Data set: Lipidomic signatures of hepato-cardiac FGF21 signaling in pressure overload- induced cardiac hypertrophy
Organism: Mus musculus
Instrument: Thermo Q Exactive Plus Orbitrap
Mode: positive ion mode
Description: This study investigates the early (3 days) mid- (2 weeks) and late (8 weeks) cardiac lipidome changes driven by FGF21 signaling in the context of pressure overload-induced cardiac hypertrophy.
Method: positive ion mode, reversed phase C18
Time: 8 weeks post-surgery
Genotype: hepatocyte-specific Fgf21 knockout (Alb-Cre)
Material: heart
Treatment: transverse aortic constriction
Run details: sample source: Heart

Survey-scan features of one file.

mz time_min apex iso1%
262.155 5.15 4.2e5 -
254.150 5.15 4.1e5 -
617.467 5.15 4.0e5 -
218.154 5.18 4.8e5 -
267.229 5.18 4.0e5 -
269.176 5.21 5.0e5 -
223.156 5.21 4.7e5 -
321.254 5.21 4.4e5 -
800.725 5.25 7.8e5 -
181.145 5.25 4.5e5 -
293.245 5.28 4.9e5 -
202.180 5.28 4.2e5 -
178.108 5.31 4.4e5 -
197.202 5.34 4.7e5 -
224.187 5.34 4.3e5 -
340.394 5.38 5.0e5 -
307.213 5.40 4.8e5 -
193.097 5.40 4.4e5 -
275.175 5.40 4.2e5 -
320.281 5.40 3.8e5 -
747.518 5.43 6.8e5 -
293.186 5.43 5.4e5 -
268.238 5.50 4.5e5 -
170.137 5.53 4.4e5 -
202.180 5.53 4.3e5 -
285.334 5.56 5.3e5 -
283.238 5.56 4.5e5 -
212.148 5.56 4.3e5 -
347.292 5.59 7.1e5 -
209.184 5.59 5.3e5 -
880.622 5.59 4.9e5 -
262.200 5.59 4.3e5 -
151.112 5.59 3.7e5 -
792.570 5.63 6.4e5 -
304.202 5.63 4.9e5 -
265.210 5.63 4.5e5 -
228.150 5.63 4.4e5 -
285.181 5.63 4.0e5 -
320.245 5.66 5.2e5 -
253.239 5.68 6.0e5 -
159.113 5.68 4.9e5 -
282.218 5.71 4.5e5 -
252.179 5.71 4.5e5 -
239.158 5.71 4.4e5 -
816.591 5.75 6.4e5 -
331.249 5.75 4.1e5 -
385.274 5.84 6.2e5 -
1070.765 5.84 3.8e5 -
1027.723 5.88 7.2e5 -
1033.734 5.88 6.4e5 -
686.629 5.88 5.4e5 -
1058.728 5.91 5.9e5 -
702.623 5.91 3.9e5 -
778.576 6.00 7.1e5 -
293.245 6.00 4.2e5 -
162.112 6.07 5.9e5 -
281.222 6.07 5.1e5 -
291.254 6.07 4.7e5 -
224.187 6.07 3.8e5 -
317.234 6.10 4.5e5 -
275.212 6.13 4.9e5 -
283.202 6.13 4.7e5 -
291.207 6.13 4.3e5 -
230.150 6.16 6.8e5 -
280.166 6.16 5.1e5 -
238.107 6.16 5.0e5 -
294.181 6.16 4.8e5 -
237.123 6.16 4.7e5 -
250.155 6.16 4.6e5 -
265.166 6.16 4.3e5 -
212.148 6.16 3.7e5 -
792.717 6.20 8.1e5 -
793.722 6.20 7.4e5 -
911.578 6.20 7.4e5 -
223.155 6.20 4.6e5 -
304.202 6.20 4.4e5 -
275.187 6.20 4.0e5 -
791.711 6.23 4.8e5 -
239.158 6.26 4.6e5 -
162.111 6.29 6.6e5 -
702.624 6.29 4.9e5 -
804.553 6.32 6.9e5 -
269.176 6.32 4.4e5 -
817.723 6.39 4.9e5 -
338.342 6.39 4.3e5 -
768.593 6.39 4.0e5 -
293.197 6.39 4.0e5 -
233.129 6.39 3.5e5 -
161.116 6.42 4.9e5 -
193.145 6.42 4.5e5 -
320.244 6.42 4.3e5 -
275.175 6.45 4.3e5 -
196.153 6.49 7.9e5 -
256.191 6.49 4.6e5 -
750.538 6.55 7.5e5 -
661.494 6.55 4.1e5 -
162.103 6.58 3.7e5 -
185.201 6.64 5.3e5 -
309.217 6.68 4.9e5 -
218.154 6.68 4.7e5 -
293.244 6.71 4.3e5 -
340.394 6.71 4.1e5 -
253.239 6.74 5.4e5 -
154.142 6.81 5.4e5 -
322.213 6.81 5.1e5 -
162.112 6.83 5.4e5 -
836.593 6.83 4.6e5 -
170.137 6.83 4.5e5 -
321.276 6.83 4.1e5 -
266.206 6.86 7.5e5 -
303.254 6.86 5.8e5 -
208.153 6.86 4.5e5 -
282.218 6.86 4.4e5 -
197.201 6.86 3.9e5 -
294.181 6.90 5.2e5 -
293.197 6.90 4.7e5 -
285.334 6.90 4.4e5 -
243.186 6.93 5.2e5 -
245.194 6.93 4.6e5 -
200.184 6.93 4.5e5 -
304.238 6.93 4.1e5 -
225.123 6.96 6.0e5 -
180.113 6.96 5.2e5 -
275.175 6.99 4.5e5 -
209.184 7.02 5.7e5 -
271.165 7.02 5.6e5 -
283.213 7.06 5.8e5 -
294.265 7.06 5.5e5 -
218.154 7.06 4.7e5 -
290.186 7.09 5.6e5 -
269.176 7.09 5.5e5 -
207.113 7.09 5.1e5 -
275.187 7.09 4.9e5 -
250.155 7.12 5.6e5 -
800.725 7.12 5.5e5 -
300.207 7.12 5.1e5 -
283.202 7.12 4.9e5 -
321.254 7.12 4.8e5 -
241.166 7.12 4.8e5 -
893.639 7.15 8.0e5 -
230.150 7.15 7.2e5 -
280.166 7.15 5.1e5 -
237.124 7.15 5.0e5 -
319.249 7.15 4.8e5 -
253.239 7.18 5.4e5 -
291.254 7.18 5.2e5 -
228.179 7.21 5.7e5 -
275.212 7.21 5.5e5 -
262.200 7.21 4.5e5 -
322.213 7.24 5.3e5 -
293.186 7.28 4.7e5 -
245.194 7.28 4.4e5 -
193.145 7.31 5.2e5 -
291.207 7.31 4.7e5 -
293.245 7.31 4.7e5 -
256.191 7.34 5.3e5 -
302.223 7.34 5.2e5 -
208.153 7.34 4.6e5 -
792.570 7.37 5.2e5 -
243.186 7.37 5.1e5 -
293.197 7.37 4.5e5 -
213.168 7.37 4.5e5 -
310.212 7.37 4.1e5 -
170.165 7.40 5.7e5 -
244.202 7.40 5.5e5 -
238.144 7.40 5.3e5 -
261.215 7.40 5.2e5 -
396.332 7.40 5.0e5 -
307.213 7.40 4.7e5 -
304.202 7.40 4.2e5 -
557.399 7.40 4.1e5 -
276.171 7.43 5.3e5 -
218.154 7.43 5.1e5 -
282.218 7.43 5.0e5 -
294.181 7.43 4.5e5 -
162.112 7.46 6.2e5 -
283.165 7.46 5.6e5 -
321.276 7.46 5.1e5 -
252.182 7.46 4.9e5 -
253.210 7.46 4.2e5 -
236.140 7.46 4.2e5 -
320.245 7.49 5.9e5 -
255.182 7.49 5.6e5 -
238.107 7.49 4.6e5 -
178.108 7.49 4.6e5 -
213.124 7.49 4.5e5 -
212.148 7.49 4.4e5 -
800.560 7.56 8.0e5 -
166.063 7.68 4.6e5 -
1055.756 7.72 6.7e5 51
1061.766 7.75 4.4e5 -
1069.771 7.75 4.1e5 -
202.180 7.85 4.6e5 -
806.607 7.89 5.6e5 -
251.139 7.89 5.2e5 -
213.168 7.89 4.9e5 -
291.207 7.89 4.8e5 -
291.254 7.89 4.7e5 -
275.212 7.89 4.6e5 -
170.137 7.89 4.4e5 -
